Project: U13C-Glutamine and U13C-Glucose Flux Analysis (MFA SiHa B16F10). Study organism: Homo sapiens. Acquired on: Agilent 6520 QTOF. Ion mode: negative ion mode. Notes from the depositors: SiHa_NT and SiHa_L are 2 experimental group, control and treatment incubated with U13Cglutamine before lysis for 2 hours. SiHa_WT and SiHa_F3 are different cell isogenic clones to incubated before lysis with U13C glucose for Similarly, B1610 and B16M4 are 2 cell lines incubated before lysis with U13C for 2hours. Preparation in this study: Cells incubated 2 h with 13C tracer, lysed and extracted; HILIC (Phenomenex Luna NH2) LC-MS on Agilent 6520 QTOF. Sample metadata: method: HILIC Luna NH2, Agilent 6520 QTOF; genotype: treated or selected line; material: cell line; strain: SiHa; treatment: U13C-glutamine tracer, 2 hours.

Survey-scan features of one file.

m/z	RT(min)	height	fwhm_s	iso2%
404.054	13.90	1.8e3	23	-
285.097	13.90	1.3e3	13	-
831.135	13.91	2.6e3	15	-
412.077	13.91	1.4e3	16	-
434.058	13.91	1.4e3	14	-
208.067	13.91	1.2e3	24	-
390.096	13.91	1.0e3	11	-
313.987	13.93	1.7e3	15	-
395.109	13.93	1.2e3	11	-
384.976	13.93	1.2e3	21	-
156.013	13.95	1.6e3	13	-
277.010	13.95	1.4e3	20	-
379.956	13.95	1.2e3	16	-
319.000	13.96	1.5e3	22	-
275.105	13.96	1.2e3	13	-
724.074	13.98	2.0e3	18	-
167.080	13.98	1.2e3	30	-
198.963	14.01	2.0e3	25	-
349.008	14.01	1.8e3	17	-
156.010	14.01	1.7e3	10	-
728.043	14.01	1.3e3	17	-
283.034	14.03	2.8e3	17	-
155.947	14.03	1.9e3	24	-
164.971	14.03	1.4e3	11	-
584.017	14.03	1.2e3	17	-
248.972	14.05	2.6e3	36	-
271.097	14.05	1.5e3	36	-
94.982	14.05	1.3e3	18	-
405.158	14.06	2.1e3	35	-
222.062	14.06	1.8e3	9	-
336.898	14.06	1.1e3	8	-
134.973	14.08	2.0e3	30	-
192.069	14.08	1.3e3	30	-
416.268	14.08	1.2e3	19	-
254.905	14.08	1.1e3	17	-
265.148	14.11	2.0e3	37	-
204.913	14.11	1.5e3	14	-
289.066	14.11	1.3e3	15	-
234.923	14.11	1.2e3	9	-
164.964	14.11	1.2e3	7	-
177.037	14.13	1.7e3	16	-
253.023	14.13	1.6e3	23	-
285.098	14.13	1.5e3	21	-
255.030	14.13	1.1e3	11	-
228.931	14.15	2.8e3	21	-
233.049	14.15	2.0e3	16	-
334.896	14.15	1.4e3	18	-
275.103	14.15	1.1e3	6	-
291.054	14.15	1.0e3	9	-
292.892	14.16	1.6e3	14	-
285.044	14.16	1.5e3	15	-
258.922	14.18	1.4e3	17	-
164.971	14.18	1.2e3	8	-
150.933	14.18	1.1e3	33	-
294.902	14.20	2.5e3	18	-
255.232	14.20	1.9e3	35	-
605.997	14.20	1.3e3	20	-
156.952	14.21	3.4e3	26	-
271.100	14.21	1.3e3	16	-
325.027	14.21	1.2e3	8	-
261.124	14.21	1.0e3	11	-
235.180	14.21	9.9e2	31	-
98.952	14.23	2.4e3	28	-
204.916	14.23	1.7e3	5	-
216.922	14.23	1.6e3	23	-
124.966	14.23	1.5e3	5	-
254.960	14.25	2.5e3	31	-
174.059	14.25	1.8e3	21	-
176.929	14.25	1.8e3	23	-
196.994	14.25	1.2e3	20	-
198.966	14.26	1.8e3	5	-
416.271	14.26	1.5e3	10	-
275.108	14.26	1.4e3	7	-
185.094	14.26	1.1e3	9	-
449.290	14.28	1.0e3	22	-
432.265	14.30	1.0e3	48	-
233.055	14.33	2.2e3	6	-
449.294	14.36	1.0e3	6	-
285.052	14.38	1.6e3	8	-
156.952	14.40	2.8e3	9	-
221.061	14.40	1.6e3	13	-
176.932	14.40	1.5e3	12	-
325.023	14.40	1.1e3	12	-
459.311	14.40	1.1e3	14	-
177.040	14.41	1.5e3	9	-
265.148	14.41	1.4e3	16	-
441.132	14.43	9.8e2	15	-
475.301	14.43	9.7e2	53	-
234.922	14.45	1.4e3	7	-
198.961	14.45	1.3e3	9	-
285.045	14.45	1.2e3	6	-
134.973	14.46	1.8e3	42	-
193.056	14.48	1.4e3	7	-
176.930	14.48	1.4e3	35	-
416.265	14.48	1.0e3	6	-
966.001	14.50	3.4e3	8	-
999.920	14.50	2.7e3	8	-
433.292	14.50	1.2e3	13	-
996.010	14.51	2.9e3	63	-
705.990	14.51	2.4e3	48	-
196.930	14.51	2.1e3	32	-
292.896	14.51	1.2e3	6	-
957.970	14.53	2.6e3	213	-
256.896	14.53	2.4e3	30	-
956.975	14.53	1.5e3	53	-
319.075	14.53	1.2e3	7	-
274.901	14.55	1.9e3	13	-
218.912	14.55	1.4e3	28	-
94.981	14.55	1.4e3	45	-
583.050	14.55	1.2e3	18	-
236.920	14.55	1.0e3	29	-
152.012	14.56	3.2e3	22	-
178.975	14.56	2.0e3	13	-
399.985	14.56	1.5e3	26	-
128.035	14.56	1.3e3	26	-
384.019	14.56	9.8e2	22	-
118.952	14.58	2.0e3	27	-
242.944	14.58	1.5e3	17	-
390.137	14.58	1.0e3	27	-
726.126	14.58	9.9e2	18	-
527.074	14.58	9.8e2	21	-
297.107	14.60	2.4e3	17	-
150.077	14.60	1.7e3	29	-
458.193	14.60	1.6e3	19	-
688.143	14.60	1.5e3	18	-
257.113	14.60	1.2e3	17	-
276.898	14.60	9.8e2	16	-
123.993	14.61	3.4e3	25	-
548.191	14.61	2.8e3	15	-
561.070	14.61	2.3e3	21	-
379.994	14.61	1.5e3	17	-
258.914	14.61	1.3e3	8	-
280.140	14.61	1.1e3	14	-
358.015	14.63	1.9e3	22	-
666.160	14.63	1.6e3	16	-
425.147	14.63	1.5e3	15	-
193.053	14.63	1.4e3	15	-
348.888	14.63	1.3e3	20	-
272.874	14.63	1.2e3	33	-
135.039	14.63	1.2e3	32	-
445.090	14.63	1.2e3	17	-
319.079	14.63	1.2e3	16	-
447.128	14.63	1.2e3	17	-
449.106	14.65	2.7e3	15	-
306.063	14.65	2.3e3	9	-
358.111	14.65	2.0e3	26	-
399.989	14.65	1.5e3	16	-
570.168	14.65	1.1e3	9	-
240.953	14.65	1.1e3	21	-
314.027	14.65	1.0e3	7	-
274.905	14.66	1.7e3	17	-
288.921	14.66	1.6e3	17	-
328.164	14.66	1.5e3	24	-
443.107	14.66	1.5e3	14	-
133.048	14.66	1.3e3	22	-
432.261	14.66	1.2e3	35	-
149.056	14.68	1.7e3	29	-
471.090	14.68	1.1e3	19	-
154.062	14.68	1.1e3	35	-
214.937	14.71	1.6e3	21	-
462.109	14.71	1.1e3	6	-
274.900	14.73	1.3e3	10	-
306.069	14.76	2.8e3	6	-
234.917	14.76	1.4e3	16	-
249.036	14.80	1.3e3	25	-
174.057	14.81	1.5e3	15	-
314.022	14.81	1.1e3	20	-
399.981	14.81	1.0e3	8	-
157.123	14.83	1.3e3	66	-
150.935	14.83	1.2e3	24	-
318.145	14.83	1.0e3	24	-
271.099	14.85	1.5e3	41	-
177.033	14.85	1.3e3	7	-
249.031	14.85	1.1e3	8	-
285.045	14.85	1.1e3	32	-
234.922	14.86	2.1e3	17	-
289.114	14.86	2.0e3	11	-
254.958	14.86	1.3e3	23	-
293.126	14.86	1.2e3	15	-
447.270	14.88	1.0e3	10	-
156.949	14.90	3.1e3	39	-
253.021	14.90	1.7e3	14	-
325.022	14.90	1.4e3	13	-
210.923	14.90	1.3e3	23	-
204.913	14.91	1.5e3	25	-
447.274	14.91	1.2e3	86	-
233.923	14.93	1.9e3	11	-
433.291	14.93	1.7e3	70	-
174.058	14.93	1.6e3	40	-
196.994	14.93	1.1e3	18	-
249.034	14.93	1.0e3	9	-
255.233	14.95	1.9e3	87	-
288.914	14.95	1.6e3	10	-
283.265	14.96	1.6e3	64	-
258.038	14.96	1.4e3	16	-
314.025	14.96	1.4e3	6	-
274.889	14.96	1.0e3	9	-
449.285	14.96	1.0e3	26	-
247.045	14.98	2.0e3	27	-
416.265	14.98	1.1e3	16	-
152.016	14.98	9.7e2	7	-
286.912	15.00	2.8e3	16	-
210.921	15.00	1.8e3	17	-
233.049	15.00	1.4e3	13	-
473.285	15.00	1.1e3	61	-
208.934	15.01	1.9e3	23	-
432.257	15.01	1.0e3	9	-
533.105	15.03	1.6e3	18	-
371.242	15.03	1.4e3	21	-
120.036	15.03	1.2e3	22	-
511.123	15.06	2.8e3	24	-
150.936	15.06	1.3e3	26	-
285.098	15.08	1.4e3	54	-
314.032	15.08	1.3e3	4	-
431.229	15.10	2.1e3	23	-
351.045	15.10	1.9e3	9	-
304.058	15.11	1.1e3	29	-
211.082	15.11	1.1e3	16	-
343.212	15.13	2.4e3	18	-
167.997	15.13	1.9e3	14	-
818.209	15.13	1.5e3	15	-
143.106	15.13	1.3e3	14	-
234.919	15.13	1.3e3	8	-
796.225	15.15	2.2e3	15	25
238.081	15.15	1.5e3	34	-
167.044	15.16	1.8e3	21	-
198.088	15.16	1.6e3	25	-
141.065	15.16	1.5e3	24	-
489.140	15.16	1.0e3	17	-
674.100	15.18	1.9e3	22	-
127.051	15.18	1.4e3	20	-
244.062	15.18	1.4e3	8	-
444.020	15.18	1.2e3	19	-
184.109	15.20	2.0e3	24	-
199.074	15.20	1.9e3	15	-
154.027	15.20	1.7e3	23	-
349.050	15.20	1.3e3	32	-
185.060	15.20	1.2e3	11	-
656.130	15.20	1.1e3	10	-
216.098	15.20	1.1e3	18	-
282.096	15.20	1.1e3	20	-
272.238	15.20	9.8e2	15	-
396.866	15.20	9.8e2	26	-
179.046	15.21	2.0e3	22	-
570.089	15.21	1.2e3	19	-
986.190	15.21	1.1e3	17	-
964.209	15.21	1.0e3	14	-
679.105	15.23	3.4e3	22	25
695.079	15.23	3.0e3	23	-
277.107	15.23	2.5e3	23	-
488.027	15.23	2.4e3	15	-
329.194	15.23	1.6e3	9	-
181.061	15.23	1.5e3	27	-
289.065	15.23	1.5e3	23	-
318.140	15.23	1.1e3	12	-
410.051	15.25	2.4e3	20	-
155.082	15.25	2.3e3	23	-
145.061	15.25	2.1e3	21	-
153.067	15.25	1.9e3	25	-
613.157	15.25	1.3e3	16	-
678.115	15.25	9.8e2	18	-
210.088	15.26	3.3e3	19	-
697.076	15.26	1.1e3	27	-
197.055	15.28	2.2e3	24	-
262.090	15.28	1.2e3	17	-
274.089	15.30	2.8e3	19	-
653.114	15.30	2.0e3	20	23
193.056	15.30	1.3e3	37	-
304.054	15.30	1.1e3	12	-
229.101	15.30	9.9e2	15	-
315.182	15.31	2.9e3	23	-
372.022	15.31	2.5e3	31	-
675.097	15.31	1.3e3	21	-
711.052	15.31	1.2e3	24	-
185.056	15.33	1.2e3	19	-
352.040	15.33	1.1e3	32	-
696.081	15.33	1.1e3	21	-
656.131	15.35	9.8e2	11	-
319.081	15.36	1.1e3	15	-
301.165	15.38	1.2e3	19	-
367.017	15.38	1.2e3	19	-
254.958	15.38	1.2e3	16	-
387.996	15.40	2.3e3	42	-
682.114	15.40	2.2e3	17	34
396.864	15.40	1.4e3	31	-
336.898	15.41	3.4e3	51	-
271.097	15.41	1.1e3	7	-
357.054	15.41	1.0e3	14	-
331.069	15.41	9.8e2	11	-
381.988	15.43	1.4e3	40	-
229.090	15.43	1.2e3	10	-
287.145	15.43	1.2e3	10	-
698.083	15.43	1.1e3	8	-
208.935	15.46	1.5e3	29	-
275.102	15.46	1.4e3	12	-
376.035	15.46	1.4e3	18	-
199.968	15.46	1.1e3	19	-
604.991	15.48	3.1e3	15	39
273.097	15.48	2.9e3	9	-
391.004	15.48	2.8e3	19	-
265.147	15.48	2.5e3	68	-
195.043	15.48	1.7e3	15	-
337.898	15.48	1.2e3	38	-
383.204	15.48	1.1e3	22	-
197.052	15.48	1.0e3	10	-
432.262	15.48	9.8e2	6	-
259.122	15.49	2.3e3	8	-
174.060	15.49	1.3e3	12	-
186.974	15.49	1.2e3	32	-
347.132	15.49	1.1e3	14	-
375.161	15.49	1.1e3	12	-
259.127	15.53	2.2e3	10	-
146.041	15.53	2.0e3	15	-
287.140	15.53	1.4e3	9	-
150.938	15.53	1.3e3	22	-
274.883	15.53	1.0e3	22	-
243.155	15.53	1.0e3	13	-
268.095	15.53	1.0e3	14	-
288.911	15.54	1.2e3	21	-
195.044	15.56	1.7e3	9	-
271.099	15.56	1.7e3	17	-
325.165	15.56	1.2e3	21	-
253.023	15.56	1.1e3	24	-
254.961	15.58	1.7e3	24	-
318.144	15.58	1.2e3	10	-
239.060	15.59	3.1e3	15	-
214.917	15.59	1.4e3	17	-
459.303	15.59	1.1e3	21	-
270.931	15.59	1.0e3	16	-
310.901	15.61	2.3e3	23	-
234.922	15.61	2.1e3	31	-
285.099	15.61	1.5e3	22	-
254.904	15.61	1.3e3	30	-
156.950	15.63	3.1e3	21	-
286.911	15.63	2.1e3	21	-
204.913	15.63	1.7e3	20	-
196.993	15.63	1.1e3	20	-
233.924	15.64	2.3e3	22	-
447.276	15.64	1.3e3	17	-
335.903	15.64	1.1e3	40	-
272.880	15.64	1.0e3	23	-
122.970	15.66	2.2e3	33	-
275.106	15.66	1.7e3	44	-
188.939	15.66	1.6e3	33	-
233.063	15.68	1.8e3	12	-
270.880	15.68	1.7e3	7	-
345.039	15.68	1.2e3	8	-
198.956	15.68	1.1e3	5	-
193.067	15.69	1.7e3	17	-
208.071	15.69	1.4e3	37	-
196.928	15.69	1.3e3	7	-
261.127	15.69	1.1e3	17	-
187.098	15.71	2.3e3	12	-
144.066	15.71	1.3e3	13	-
461.290	15.71	1.2e3	27	-
180.062	15.71	1.1e3	10	-
137.936	15.71	1.0e3	26	-
258.921	15.73	3.4e3	58	-
218.069	15.73	3.0e3	11	-
132.937	15.73	2.8e3	23	-
88.043	15.73	2.4e3	11	-
176.932	15.73	1.6e3	8	-
261.075	15.73	1.4e3	13	-
114.022	15.74	2.7e3	13	-
177.049	15.74	2.6e3	11	-
192.904	15.74	2.1e3	28	-
156.031	15.74	2.0e3	9	-
132.039	15.74	1.5e3	11	-
112.042	15.74	1.3e3	9	-
288.064	15.74	1.1e3	10	-
138.942	15.76	2.5e3	28	-
173.084	15.76	2.2e3	8	-
405.160	15.76	1.3e3	50	-
310.906	15.76	1.3e3	15	-
271.104	15.76	1.2e3	10	-
163.055	15.76	1.2e3	15	-
147.031	15.78	1.7e3	6	-
132.034	15.78	1.3e3	14	-
120.983	15.78	1.3e3	5	-
432.269	15.78	1.2e3	21	-
416.273	15.78	1.0e3	14	-
247.990	15.79	1.3e3	14	-
212.915	15.79	9.8e2	15	-
122.975	15.81	1.7e3	25	-
198.960	15.81	1.2e3	10	-
254.910	15.81	1.1e3	9	-
272.097	15.83	3.1e3	26	-
187.103	15.83	1.8e3	9	-
343.977	15.84	2.2e3	7	-
517.117	15.84	1.5e3	16	-
433.296	15.84	1.3e3	23	-
114.928	15.84	1.2e3	29	-
421.072	15.84	1.2e3	12	-
96.975	15.86	2.2e3	18	-
204.920	15.86	1.5e3	29	-
247.993	15.86	1.5e3	15	-
635.133	15.86	1.3e3	8	-
185.089	15.88	1.3e3	18	-
285.103	15.88	1.2e3	11	-
78.965	15.89	2.7e3	17	-
